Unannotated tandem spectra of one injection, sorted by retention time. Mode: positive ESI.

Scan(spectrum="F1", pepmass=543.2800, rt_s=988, mz_values=np.array([165.047, 176.972, 191.109, 208.990, 211.191, 221.113, 235.171, 261.167, 265.169, 279.285, 297.085, 299.189, 305.316, 315.232, 331.247, 349.233, 359.275, 403.273, 455.201, 499.326]), intensity_values=np.array([77, 63, 57, 139, 32, 51, 39, 245, 45, 65, 55, 30, 447, 152, 140, 359, 85, 999, 116, 112]))

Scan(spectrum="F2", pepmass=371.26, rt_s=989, mz_values=np.array([133.034, 175.029, 177.011, 220.989, 239.131, 265.150, 283.185, 309.078, 327.232, 353.081]), intensity_values=np.array([999, 48, 830, 243, 67, 289, 404, 61, 355, 136]))

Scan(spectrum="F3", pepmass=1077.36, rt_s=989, mz_values=np.array([553.349, 555.312, 583.270, 613.201, 614.300, 615.268, 645.219, 690.997, 706.873, 797.833, 799.216, 840.715, 892.394, 893.398, 923.377]), intensity_values=np.array([235, 65, 72, 116, 813, 182, 60, 61, 54, 122, 214, 34, 999, 106, 92]))

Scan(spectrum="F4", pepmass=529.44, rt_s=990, mz_values=np.array([164.948, 171.038, 177.009, 191.141, 209.135, 211.082, 221.028, 235.184, 247.166, 273.191, 279.195, 289.281, 291.280, 292.269, 297.130, 315.170, 317.181, 335.144, 336.100, 359.250, 403.165, 404.234, 423.108, 441.253, 485.281, 511.372, 513.380]), intensity_values=np.array([43, 47, 132, 45, 120, 44, 80, 58, 141, 45, 74, 35, 444, 84, 41, 155, 86, 428, 41, 73, 999, 65, 36, 97, 96, 45, 32]))

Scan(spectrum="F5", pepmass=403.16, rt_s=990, mz_values=np.array([121.040, 133.061, 163.066, 165.022, 175.001, 176.954, 191.118, 193.055, 209.080, 211.182, 221.043, 235.210, 253.057, 265.112, 278.933, 296.844, 315.248, 359.282, 385.277]), intensity_values=np.array([250, 310, 54, 495, 47, 251, 72, 49, 999, 53, 98, 43, 67, 40, 41, 48, 230, 133, 40]))

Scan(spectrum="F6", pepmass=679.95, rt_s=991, mz_values=np.array([283.183, 441.480, 442.109, 443.071, 483.957, 485.264, 567.234, 576.383, 578.180, 590.446, 593.242, 605.372, 614.918, 618.044, 619.021, 620.146, 621.509, 622.782, 623.519, 633.916, 635.158, 636.170, 643.229, 644.201, 646.365, 647.332, 649.076, 653.457, 656.736, 660.461, 661.458, 662.457, 663.365, 667.001, 669.588, 670.941]), intensity_values=np.array([65, 58, 280, 456, 82, 83, 78, 73, 81, 86, 67, 96, 67, 151, 562, 164, 136, 99, 202, 83, 105, 100, 161, 81, 120, 64, 86, 68, 60, 262, 999, 213, 156, 94, 79, 147]))

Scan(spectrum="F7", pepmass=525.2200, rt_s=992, mz_values=np.array([161.026, 175.181, 176.990, 184.845, 205.012, 218.913, 221.141, 223.210, 229.020, 235.064, 237.265, 265.177, 273.044, 281.284, 287.225, 292.962, 309.238, 317.058, 323.238, 327.263, 328.248, 350.888, 360.935, 367.119, 379.352, 385.322, 405.155, 423.220, 449.108, 465.205, 467.311, 507.144]), intensity_values=np.array([105, 155, 226, 227, 39, 48, 288, 32, 463, 44, 38, 362, 926, 204, 46, 42, 303, 127, 52, 79, 35, 37, 85, 122, 118, 285, 37, 177, 228, 54, 384, 999]))

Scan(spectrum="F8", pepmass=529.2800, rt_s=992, mz_values=np.array([165.078, 175.114, 177.072, 190.987, 209.040, 211.144, 221.106, 235.099, 247.188, 279.061, 289.336, 291.317, 297.001, 299.260, 315.262, 317.305, 335.158, 359.197, 403.158, 441.243, 485.214]), intensity_values=np.array([61, 31, 118, 46, 121, 46, 67, 57, 186, 67, 52, 487, 38, 30, 162, 94, 376, 62, 999, 108, 109]))

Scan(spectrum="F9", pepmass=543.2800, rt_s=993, mz_values=np.array([165.072, 177.127, 191.102, 209.111, 211.060, 221.015, 235.120, 261.266, 279.120, 287.227, 297.152, 299.242, 305.281, 315.257, 331.336, 349.201, 359.284, 403.211, 455.222, 499.295]), intensity_values=np.array([68, 87, 51, 137, 36, 37, 42, 121, 67, 31, 46, 32, 442, 116, 67, 380, 66, 999, 71, 94]))

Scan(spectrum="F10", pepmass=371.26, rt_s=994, mz_values=np.array([130.986, 132.996, 175.010, 177.046, 221.090, 239.290, 265.062, 283.190, 309.018, 327.239, 353.203]), intensity_values=np.array([40, 999, 45, 862, 227, 47, 200, 380, 67, 377, 185]))

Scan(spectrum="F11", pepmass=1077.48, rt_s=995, mz_values=np.array([553.273, 554.236, 555.359, 583.194, 613.300, 614.271, 615.278, 645.246, 691.033, 797.888, 799.256, 800.352, 892.421, 893.475, 923.269]), intensity_values=np.array([231, 69, 89, 61, 137, 795, 306, 75, 32, 106, 192, 38, 999, 328, 66]))

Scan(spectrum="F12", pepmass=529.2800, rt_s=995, mz_values=np.array([165.043, 171.164, 176.999, 191.123, 209.081, 210.991, 221.128, 235.165, 247.178, 273.191, 279.168, 291.298, 297.125, 299.216, 315.234, 317.246, 335.144, 359.258, 403.203, 441.292, 485.314, 511.315]), intensity_values=np.array([68, 32, 123, 67, 120, 47, 76, 65, 163, 35, 73, 495, 35, 35, 138, 102, 427, 82, 999, 71, 111, 30]))

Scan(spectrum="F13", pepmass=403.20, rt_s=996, mz_values=np.array([120.954, 133.062, 149.112, 162.972, 165.037, 173.096, 177.129, 191.136, 192.988, 208.996, 211.108, 221.077, 253.052, 271.284, 279.319, 296.935, 315.156, 359.267, 385.261]), intensity_values=np.array([225, 236, 36, 44, 649, 36, 267, 75, 58, 999, 39, 64, 107, 54, 44, 151, 133, 112, 31]))

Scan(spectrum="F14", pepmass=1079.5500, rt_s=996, mz_values=np.array([553.305, 554.226, 555.273, 556.302, 583.223, 613.180, 614.325, 615.321, 616.297, 617.351, 645.273, 799.299, 800.227, 801.260, 892.398, 893.397, 894.413, 895.538, 923.318, 924.365]), intensity_values=np.array([203, 106, 105, 53, 57, 145, 663, 539, 214, 62, 49, 269, 117, 52, 999, 740, 428, 76, 88, 61]))

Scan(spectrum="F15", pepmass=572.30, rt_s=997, mz_values=np.array([228.941, 327.159, 371.169, 372.248, 387.077, 553.570, 554.344, 555.230]), intensity_values=np.array([134, 999, 166, 200, 379, 46, 125, 64]))

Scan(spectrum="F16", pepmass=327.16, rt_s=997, mz_values=np.array([133.028, 177.012, 221.039, 239.156, 283.187, 309.222]), intensity_values=np.array([999, 484, 348, 213, 204, 81]))

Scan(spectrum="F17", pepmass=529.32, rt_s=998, mz_values=np.array([165.057, 177.105, 191.131, 209.093, 211.104, 221.070, 235.194, 247.186, 279.096, 289.281, 291.241, 297.243, 315.226, 317.317, 335.224, 359.278, 403.196, 423.155, 441.233, 485.283]), intensity_values=np.array([56, 112, 60, 132, 43, 54, 65, 150, 58, 40, 487, 35, 145, 92, 380, 59, 999, 31, 70, 126]))

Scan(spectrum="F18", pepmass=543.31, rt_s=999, mz_values=np.array([165.045, 177.091, 191.125, 209.048, 235.175, 261.261, 265.200, 279.172, 287.315, 297.025, 305.190, 315.166, 331.329, 349.135, 359.315, 403.144, 437.081, 455.323, 499.251]), intensity_values=np.array([51, 85, 55, 98, 41, 131, 33, 61, 45, 44, 425, 117, 81, 423, 71, 999, 30, 73, 79]))

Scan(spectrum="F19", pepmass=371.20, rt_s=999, mz_values=np.array([133.019, 175.022, 177.008, 195.084, 221.114, 239.207, 265.124, 283.224, 327.201, 353.195]), intensity_values=np.array([999, 39, 919, 37, 311, 75, 233, 417, 341, 181]))

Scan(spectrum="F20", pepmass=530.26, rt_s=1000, mz_values=np.array([165.042, 166.111, 177.098, 178.084, 191.047, 209.046, 210.042, 211.097, 221.098, 222.082, 235.166, 236.076, 247.243, 248.192, 265.088, 279.216, 280.181, 291.262, 292.250, 315.275, 316.299, 318.254, 335.107, 336.259, 359.201, 360.261, 403.256, 404.257, 424.307, 442.367, 486.425]), intensity_values=np.array([94, 42, 101, 44, 69, 110, 83, 37, 50, 35, 40, 33, 102, 155, 40, 62, 69, 259, 576, 92, 81, 122, 163, 435, 44, 93, 622, 999, 46, 90, 150]))

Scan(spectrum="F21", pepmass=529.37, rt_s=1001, mz_values=np.array([165.089, 177.085, 191.070, 209.007, 211.081, 221.086, 235.117, 247.283, 273.145, 279.136, 289.275, 291.201, 297.077, 315.108, 317.304, 335.115, 359.138, 403.184, 404.338, 441.204, 485.355]), intensity_values=np.array([69, 126, 52, 104, 43, 56, 62, 189, 38, 63, 46, 485, 55, 134, 93, 410, 78, 999, 35, 94, 105]))

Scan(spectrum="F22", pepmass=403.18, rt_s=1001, mz_values=np.array([121.063, 133.031, 147.093, 163.020, 165.001, 173.052, 175.124, 177.087, 191.014, 209.083, 211.183, 217.145, 221.173, 235.196, 253.047, 265.216, 271.116, 297.010, 315.155, 359.259]), intensity_values=np.array([192, 339, 63, 69, 620, 30, 57, 265, 128, 999, 40, 33, 139, 76, 143, 30, 33, 122, 206, 136]))

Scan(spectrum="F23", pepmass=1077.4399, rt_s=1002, mz_values=np.array([553.258, 555.298, 583.338, 613.161, 614.258, 615.263, 645.222, 690.984, 707.064, 797.787, 799.214, 892.408, 893.405, 923.347]), intensity_values=np.array([221, 75, 41, 92, 650, 194, 57, 44, 31, 89, 166, 999, 168, 66]))

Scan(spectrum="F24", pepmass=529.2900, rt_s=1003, mz_values=np.array([165.058, 177.081, 191.085, 209.109, 211.070, 221.128, 235.070, 247.142, 273.306, 279.207, 291.278, 297.154, 299.136, 315.111, 317.220, 335.265, 359.312, 403.195, 441.204, 485.303]), intensity_values=np.array([62, 119, 44, 117, 43, 43, 48, 150, 32, 80, 492, 40, 33, 129, 78, 429, 47, 999, 76, 113]))

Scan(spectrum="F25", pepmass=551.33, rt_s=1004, mz_values=np.array([171.037, 199.018, 213.097, 215.170, 227.104, 243.105, 271.176, 287.166, 297.734, 303.158, 331.163, 425.255, 426.291, 465.305, 466.282, 479.320, 480.434, 495.264, 532.508, 533.386]), intensity_values=np.array([35, 141, 32, 60, 37, 55, 133, 277, 31, 86, 117, 999, 234, 902, 180, 51, 39, 128, 53, 155]))

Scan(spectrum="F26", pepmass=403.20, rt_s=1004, mz_values=np.array([121.004, 133.059, 147.148, 163.163, 165.005, 173.110, 177.030, 191.096, 193.123, 209.039, 211.169, 221.066, 235.109, 253.073, 265.228, 279.111, 296.974, 315.193, 359.168, 385.040]), intensity_values=np.array([272, 315, 34, 55, 503, 43, 259, 77, 36, 999, 42, 71, 68, 79, 40, 36, 121, 198, 156, 78]))

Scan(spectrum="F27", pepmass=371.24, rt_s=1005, mz_values=np.array([130.966, 133.054, 174.943, 177.098, 195.092, 221.146, 239.165, 265.171, 283.172, 309.206, 327.179, 353.143]), intensity_values=np.array([33, 999, 45, 817, 31, 225, 46, 259, 407, 43, 360, 145]))

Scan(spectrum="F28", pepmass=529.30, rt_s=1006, mz_values=np.array([165.005, 177.094, 191.058, 209.085, 211.049, 221.134, 235.164, 247.247, 273.093, 279.192, 291.225, 296.992, 315.162, 317.225, 335.087, 359.157, 403.277, 441.289, 485.282]), intensity_values=np.array([61, 119, 55, 120, 55, 55, 50, 179, 35, 90, 466, 41, 152, 91, 415, 76, 999, 97, 99]))

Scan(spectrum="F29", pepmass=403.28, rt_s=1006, mz_values=np.array([120.978, 132.953, 149.053, 163.024, 165.069, 173.091, 175.182, 177.041, 191.168, 192.988, 209.120, 211.191, 221.084, 235.122, 252.947, 279.136, 297.092, 315.262, 359.206, 385.027]), intensity_values=np.array([255, 356, 45, 69, 520, 50, 35, 325, 61, 46, 999, 42, 79, 34, 97, 51, 138, 247, 185, 33]))

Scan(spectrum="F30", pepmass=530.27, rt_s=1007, mz_values=np.array([165.058, 166.122, 175.144, 176.986, 178.132, 191.090, 192.081, 209.084, 210.147, 211.103, 212.137, 221.109, 222.155, 236.103, 247.260, 248.245, 274.215, 279.254, 280.245, 290.348, 291.246, 292.331, 298.113, 315.160, 316.181, 317.247, 318.352, 335.175, 336.273, 359.154, 360.364, 403.234, 404.295, 423.968, 442.332, 486.357]), intensity_values=np.array([59, 34, 33, 137, 60, 64, 35, 112, 83, 55, 37, 52, 35, 36, 144, 159, 35, 57, 55, 56, 271, 532, 51, 97, 161, 34, 111, 186, 455, 34, 72, 507, 999, 46, 85, 134]))

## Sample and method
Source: Pelagomonas sp.
Instrument: LTQ XL
Preparation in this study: Total lipid extracts of phytoplankton cultures analysed by LC-MS on an LTQ XL in positive ion mode.
Sample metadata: extract: total lipid extract; medium: iron-free medium; strain: CCMP1756; method: LTQ XL, positive mode
Title: Eukaryotic marine phytoplankton cultures total lipid extracts positive mode
